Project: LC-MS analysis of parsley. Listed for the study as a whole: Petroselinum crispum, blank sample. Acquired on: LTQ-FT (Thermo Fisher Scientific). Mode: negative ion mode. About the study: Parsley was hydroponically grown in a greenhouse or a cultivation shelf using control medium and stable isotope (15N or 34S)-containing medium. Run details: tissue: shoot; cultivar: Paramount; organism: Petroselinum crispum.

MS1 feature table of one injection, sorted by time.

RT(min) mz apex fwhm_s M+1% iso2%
48.85 1183.2438 3.6e4 12 - -
48.85 533.0942 2.9e4 14 37 -
48.85 1141.3633 2.7e4 11 58 -
48.85 489.1044 2.4e4 11 - -
48.85 991.2574 1.8e4 17 - -
48.85 920.8704 1.7e4 26 - -
48.89 491.2139 7.4e4 17 27 -
48.89 929.4243 3.4e4 19 38 -
48.89 1105.0095 2.9e4 31 - -
48.89 945.3611 2.9e4 14 40 -
48.89 675.1935 1.9e4 14 - -
48.93 650.0277 4.0e4 21 - -
48.93 1209.3535 3.0e4 14 62 -
48.93 1171.3749 2.5e4 10 - -
48.93 1213.2555 2.4e4 12 79 -
48.93 809.2159 2.2e4 14 - -
48.93 1004.5802 1.7e4 28 - -
48.97 480.4540 3.8e4 23 - -
48.97 1329.2027 2.8e4 14 - -
48.97 1399.3403 2.0e4 12 82 -
48.97 907.3835 1.6e4 12 - -
49.01 526.2253 3.3e4 19 - -
49.05 417.1771 7.0e4 16 16 -
49.05 415.1615 5.8e4 19 - -
49.05 1141.2698 4.0e4 14 65 29
49.05 581.6164 3.7e4 21 - -
49.05 613.9267 2.6e4 25 - -
49.05 1021.2393 2.2e4 36 - -
49.05 813.1740 1.8e4 16 - -
49.12 1135.3523 7.4e4 16 50 26
49.12 679.1334 7.2e4 19 - -
49.12 581.5769 3.5e4 14 - -
49.12 526.1906 3.0e4 14 - -
49.12 649.9950 2.7e4 12 - -
49.12 613.8859 2.6e4 11 - -
49.12 871.3616 2.5e4 14 - -
49.12 552.4992 2.3e4 14 - -
49.12 859.3610 1.6e4 11 - -
49.16 679.3573 6.0e4 14 34 -
49.16 551.1989 2.9e4 30 46 -
49.16 411.2029 2.7e4 11 - -
49.16 1305.4678 2.3e4 21 75 -
49.16 1127.3831 2.1e4 9 - -
49.16 1021.2673 2.0e4 33 - -
49.16 850.0044 1.8e4 29 - -
49.20 499.1824 2.7e4 14 - -
49.20 693.3336 2.4e4 18 - -
49.20 736.6945 2.2e4 9 - -
49.20 505.1930 1.9e4 12 - -
49.20 1359.3731 1.6e4 49 - -
49.24 679.1718 3.9e4 40 - -
49.24 545.1881 3.7e4 14 26 -
49.24 1179.3415 3.0e4 14 63 -
49.24 679.1082 1.7e4 23 - -
49.24 1185.3521 1.7e4 9 - -
49.28 526.1994 3.5e4 20 - -
49.28 613.9004 2.9e4 34 - -
49.28 638.1705 2.6e4 32 - -
49.28 480.4433 2.4e4 22 - -
49.28 135.8333 1.8e4 40 - -
49.28 1361.8152 1.6e4 36 - -
49.32 299.0565 4.7e4 37 30 -
49.32 581.5903 3.6e4 41 - -
49.32 679.1169 2.9e4 38 - -
49.32 690.6340 2.7e4 22 - -
49.32 552.5085 2.3e4 26 - -
49.39 633.1827 2.1e4 24 40 -
49.39 442.0171 1.9e4 23 - -
49.42 650.0039 2.8e4 22 - -
49.42 179.0710 2.6e4 15 - -
49.42 1245.3161 2.6e4 15 84 -
49.42 443.1925 2.2e4 21 - -
49.42 1243.2654 1.9e4 17 79 -
49.45 565.1567 6.1e4 17 29 -
49.45 493.2293 6.1e4 12 27 -
49.45 1123.3513 4.9e4 15 43 -
49.45 447.2239 4.0e4 14 - -
49.45 581.5969 3.9e4 26 - -
49.45 650.0190 3.5e4 24 - -
49.45 567.3390 3.3e4 14 - -
49.45 613.9079 2.9e4 24 - -
49.45 1381.2545 2.8e4 41 - -
49.45 690.6464 2.7e4 26 - -
49.45 552.5188 2.4e4 19 - -
49.45 1364.3235 2.2e4 40 34 -
49.45 1201.4919 1.8e4 15 63 -
49.45 789.3112 1.6e4 41 - -
49.48 1127.3826 5.2e4 10 57 -
49.48 1125.3672 4.7e4 15 62 -
49.48 875.3565 4.6e4 13 43 -
49.48 526.2210 3.7e4 23 - -
49.48 871.3241 2.9e4 14 42 -
49.48 480.4610 2.5e4 25 - -
49.48 993.2894 2.1e4 14 56 -
49.48 681.2552 2.0e4 21 - -
49.48 1360.4281 1.9e4 15 - -
49.52 680.2736 9.1e4 17 - -
49.52 873.3407 5.6e4 13 36 -
49.52 427.1249 5.1e4 19 - -
49.52 581.6120 3.7e4 19 - -
49.52 1331.4206 3.3e4 13 54 29
49.52 1108.4071 3.0e4 13 - -
49.52 607.1883 1.7e4 15 - -
49.56 445.2084 3.9e4 17 - -
49.56 526.2276 3.1e4 13 - -
49.56 179.0714 3.0e4 19 - -
49.56 650.0435 2.8e4 15 - -
49.56 843.2931 1.9e4 19 46 -
49.60 575.1413 4.7e4 17 29 -
49.60 919.3458 3.6e4 13 39 -
49.60 947.4495 2.6e4 13 55 -
49.60 526.2337 2.2e4 15 - -
49.60 581.6242 2.1e4 13 - -
49.60 1199.4776 2.0e4 19 60 -
49.60 181.0715 1.8e4 30 - -
49.63 593.1517 7.8e4 17 31 8
49.63 1171.3731 4.6e4 11 42 -
49.63 565.3234 3.9e4 13 28 -
49.63 1281.2795 1.8e4 11 - -
49.63 651.2244 1.6e4 19 - -
49.63 929.4244 1.6e4 26 - -
49.66 637.1689 7.3e4 11 - -
49.66 575.1989 3.5e4 17 27 -
49.66 519.3181 2.8e4 17 - -
49.66 552.5284 2.4e4 37 - -
49.66 531.2090 2.4e4 20 23 -
49.66 1141.3626 1.9e4 17 - -
49.70 723.3838 7.5e4 13 29 -
49.70 577.2148 4.9e4 20 33 -
49.70 989.2215 3.7e4 20 92 -
49.70 581.6037 3.4e4 24 - -
49.70 526.2138 3.1e4 15 - -
49.70 650.0264 3.0e4 17 - -
49.70 613.9132 2.5e4 29 - -
49.70 1243.3002 1.6e4 27 58 -
49.74 1300.2951 4.4e4 45 - -
49.74 1372.2991 3.4e4 11 152 -
49.74 931.2523 3.0e4 15 49 -
49.74 533.2245 2.6e4 18 - -
49.74 480.4564 2.0e4 16 - -
49.74 1387.8013 2.0e4 18 98 -
49.74 1047.7291 1.7e4 9 74 -
49.77 1032.2216 6.6e4 11 67 -
49.77 1400.2962 4.9e4 18 103 -
49.77 1415.8021 3.5e4 9 41 -
49.77 765.3551 3.3e4 14 37 -
49.77 1357.2954 3.1e4 9 133 -
49.81 679.2555 5.4e4 18 41 -
49.81 591.1723 2.0e4 18 - -
49.85 1075.2226 7.7e4 16 109 -
49.85 1017.2170 4.6e4 24 101 -
49.85 526.2279 4.2e4 22 - -
49.85 735.0990 4.0e4 12 38 21
49.85 607.1579 3.3e4 43 - -
49.85 613.9303 3.2e4 39 - -
49.85 552.5370 2.7e4 33 - -
49.85 773.0971 2.3e4 24 44 -
49.85 442.0314 2.0e4 11 - -
49.85 511.2401 1.9e4 22 - -
49.85 409.2881 1.8e4 9 - -
49.89 1443.2953 5.0e4 16 136 -
49.89 581.6163 4.2e4 22 - -
49.89 1474.2973 3.4e4 14 30 -
49.89 1385.7933 3.1e4 20 - -
49.89 147.0318 2.8e4 20 - -
49.89 850.0413 1.9e4 22 - -
49.93 1428.2928 8.5e4 16 157 -
49.93 735.1031 4.2e4 18 36 20
49.93 1301.3655 4.1e4 14 56 -
49.93 1247.2965 2.6e4 16 71 -
49.93 480.4644 2.4e4 14 - -
49.93 661.2715 2.4e4 20 39 -
49.93 648.1464 2.1e4 9 - -
49.93 833.1194 1.6e4 22 - -
49.96 1193.3593 3.8e4 15 49 32
49.96 1435.8214 2.1e4 9 - -
50.00 993.2891 7.9e4 17 50 16
50.00 421.2084 6.9e4 13 - -
50.00 1097.4089 2.8e4 22 56 -
50.00 1071.3584 1.6e4 15 - -
50.00 1067.2436 1.6e4 10 149 -
50.04 413.2185 7.9e4 13 18 -
50.04 729.0978 5.0e4 24 32 -
50.04 1107.3572 2.8e4 17 63 -
50.04 650.0541 2.8e4 13 - -
50.04 581.6306 2.7e4 6 - -
50.04 526.2376 2.7e4 6 - -
50.04 480.4782 2.2e4 6 - -
50.04 1399.3441 2.2e4 13 76 -
50.04 613.9414 2.2e4 6 - -
50.04 552.5484 1.8e4 15 - -
50.04 1024.2418 1.8e4 11 91 -
50.04 699.6703 1.6e4 10 - -
50.07 709.1991 7.1e4 13 34 -
50.07 607.2039 3.7e4 15 - -
50.07 933.2679 2.2e4 13 36 -
50.07 1313.3416 2.2e4 13 57 -
50.10 1299.2917 6.2e4 45 - -
50.10 777.2244 3.4e4 17 41 -
50.10 545.1308 2.5e4 17 - -
